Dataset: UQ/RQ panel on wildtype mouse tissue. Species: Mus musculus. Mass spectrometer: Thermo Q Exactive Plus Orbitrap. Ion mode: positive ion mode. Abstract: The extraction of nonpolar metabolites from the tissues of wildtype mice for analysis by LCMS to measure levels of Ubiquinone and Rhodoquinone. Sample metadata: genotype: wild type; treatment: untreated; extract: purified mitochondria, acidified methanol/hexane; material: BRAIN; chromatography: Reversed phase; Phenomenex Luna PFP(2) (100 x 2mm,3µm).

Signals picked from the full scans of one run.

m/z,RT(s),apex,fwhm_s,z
904.845,510,3.8e4,11,1
925.777,510,3.5e4,12,-
919.716,510,3.4e4,5,-
893.705,510,3.4e4,4,1
645.497,510,3.2e4,11,-
610.617,511,7.2e4,2,-
834.475,512,6.4e4,3,-
910.255,513,4.3e4,4,-
854.583,513,3.6e4,110,-
666.634,513,3.6e4,3,1
891.654,513,3.4e4,13,-
878.384,513,3.3e4,25,-
893.702,513,3.2e4,1,-
811.595,513,3.7e4,10,-
832.597,515,3.8e4,1,-
834.502,515,5.8e4,2,-
832.649,515,4.5e4,10,-
730.421,516,3.9e4,2,-
893.704,517,3.2e4,1,-
879.612,517,3.4e4,7,-
686.400,517,5.1e4,2,-
686.542,518,3.4e4,3,-
909.270,518,3.9e4,6,-
895.720,518,6.2e4,2,1
893.702,518,4.4e4,8,1
869.708,518,3.7e4,2,1
610.630,519,7.9e4,3,-
730.431,519,4.2e4,4,-
832.647,519,3.9e4,3,-
878.820,519,4.4e4,13,1
899.755,519,3.7e4,10,-
834.476,520,7.3e4,9,-
863.524,520,3.3e4,7,-
686.397,520,5.3e4,4,-
753.520,520,3.2e4,4,-
832.594,521,4.0e4,3,-
610.630,521,8.5e4,1,-
920.695,521,3.2e4,12,-
891.646,521,3.2e4,3,-
730.558,522,4.6e4,1,-
686.404,523,4.9e4,1,-
835.504,523,3.3e4,14,-
730.424,524,4.0e4,7,-
730.566,525,4.8e4,3,-
832.648,525,3.6e4,3,-
611.619,525,3.7e4,17,-
832.595,525,3.7e4,2,-
641.590,526,3.3e4,26,-
879.613,526,3.6e4,2,-
833.594,526,3.3e4,11,-
730.557,527,4.0e4,1,-
730.436,527,3.6e4,1,-
798.532,527,3.2e4,6,-
891.653,527,3.2e4,24,-
686.399,528,5.3e4,7,-
879.618,528,4.6e4,5,-
828.488,528,3.4e4,4,-
764.635,528,3.5e4,2,1
756.558,528,4.0e4,25,-
614.485,528,3.8e4,18,-
754.569,528,3.6e4,3,1
686.536,529,3.2e4,11,-
919.709,529,3.2e4,3,-
631.549,529,3.2e4,1,-
879.632,529,3.7e4,2,-
669.428,529,3.5e4,19,-
666.637,529,6.8e4,22,-
611.618,529,4.3e4,5,-
730.432,529,4.0e4,2,-
774.575,529,3.2e4,5,-
634.455,530,8.2e4,297,-
832.593,531,3.4e4,1,-
696.651,531,1.3e5,35,1
832.648,531,4.0e4,2,-
639.617,531,3.3e4,7,-
638.616,531,6.7e4,31,-
610.615,532,8.5e4,18,-
686.402,532,5.5e4,6,-
819.585,532,4.9e4,230,-
811.596,532,3.6e4,12,-
686.529,532,3.1e4,4,-
764.634,532,3.3e4,2,-
611.634,532,3.5e4,2,-
832.645,533,3.5e4,1,-
880.624,533,3.9e4,8,-
879.632,534,3.6e4,5,-
611.619,534,3.4e4,4,-
832.651,534,4.0e4,1,-
730.424,535,4.8e4,6,-
818.583,536,6.1e4,154,-
832.649,537,3.5e4,1,-
610.630,537,8.3e4,2,-
781.597,538,3.3e4,27,-
756.559,538,4.2e4,8,-
879.621,538,3.6e4,1,-
686.393,538,3.9e4,2,-
764.635,539,3.3e4,2,-
686.405,539,5.1e4,2,1
880.614,539,3.6e4,6,1
828.486,539,3.5e4,4,-
611.618,539,3.7e4,2,-
610.631,540,9.3e4,1,-
804.608,540,3.7e4,23,-
893.693,540,3.6e4,4,-
686.541,540,3.2e4,13,-
835.504,540,4.2e4,17,-
610.616,540,8.5e4,1,-
893.703,541,3.3e4,11,1
814.514,541,6.7e4,62,-
730.432,541,3.9e4,2,-
611.621,541,3.6e4,2,-
756.558,542,4.2e4,10,-
638.643,542,3.3e4,1,-
610.631,542,8.4e4,3,-
828.488,542,3.6e4,2,-
832.589,542,4.2e4,1,-
878.821,542,3.4e4,30,-
876.475,542,3.2e4,32,-
730.565,543,4.9e4,23,-
737.551,543,3.2e4,30,-
611.634,544,4.2e4,3,-
906.845,544,3.2e4,2,-
730.423,545,4.1e4,3,-
777.574,545,4.0e4,137,-
686.396,545,5.2e4,10,-
666.640,547,3.9e4,1,-
649.533,547,3.3e4,15,-
635.464,548,4.1e4,86,-
832.595,548,4.4e4,6,-
610.618,548,9.3e4,2,1
764.634,548,3.8e4,2,1
686.541,548,3.6e4,16,-
730.431,549,3.8e4,3,-
610.631,550,8.7e4,3,-
832.575,551,4.0e4,4,-
669.425,551,3.2e4,4,-
686.406,551,5.3e4,1,-
828.486,551,3.8e4,3,-
638.642,552,3.8e4,10,-
730.422,552,3.1e4,1,-
788.895,553,3.5e4,45,-
686.394,553,4.5e4,2,-
762.611,553,3.6e4,7,-
764.635,553,3.4e4,3,1
883.426,553,3.2e4,16,-
730.566,553,4.2e4,3,-
756.557,554,4.2e4,23,-
611.635,554,3.7e4,4,-
906.849,554,4.9e4,35,-
686.404,554,4.6e4,2,-
835.505,555,4.1e4,2,-
649.532,555,3.2e4,4,-
879.613,556,3.6e4,11,-
730.428,556,3.4e4,4,-
610.631,556,9.0e4,11,-
893.705,556,3.2e4,5,-
832.574,556,4.0e4,2,-
660.493,557,3.5e4,26,-
686.395,557,4.6e4,3,1
828.487,557,4.0e4,3,-
730.435,557,3.7e4,1,-
601.458,558,3.1e4,2,-
753.520,558,3.6e4,43,-
730.423,558,3.4e4,2,-
611.621,559,3.6e4,2,-
686.396,559,3.9e4,1,-
833.593,559,3.2e4,9,-
638.643,559,3.7e4,3,-
832.578,559,4.5e4,5,-
686.406,560,4.6e4,1,-
879.614,560,3.4e4,1,-
777.580,560,3.4e4,3,-
614.485,560,3.8e4,19,-
817.586,561,3.2e4,2,-
893.691,561,3.1e4,5,-
835.506,561,4.7e4,7,-
730.425,561,3.6e4,2,-
775.568,561,3.2e4,6,-
730.564,562,4.8e4,11,-
645.495,562,3.2e4,21,-
895.720,562,5.2e4,11,1
686.406,562,4.9e4,2,-
921.726,562,3.9e4,45,-
893.705,562,3.8e4,9,-
781.598,562,3.5e4,12,-
804.608,562,3.4e4,13,-
774.569,563,4.2e4,9,-
730.424,563,3.9e4,2,-
611.620,563,3.7e4,1,-
741.530,563,3.2e4,4,-
638.618,564,3.7e4,3,-
611.636,564,4.0e4,1,-
804.607,565,3.7e4,8,-
686.397,565,5.5e4,11,1
832.575,565,4.8e4,6,-
828.490,565,4.6e4,12,-
611.619,565,3.6e4,1,-
919.712,565,3.5e4,11,-
880.613,565,3.2e4,5,-
614.483,566,3.6e4,5,-
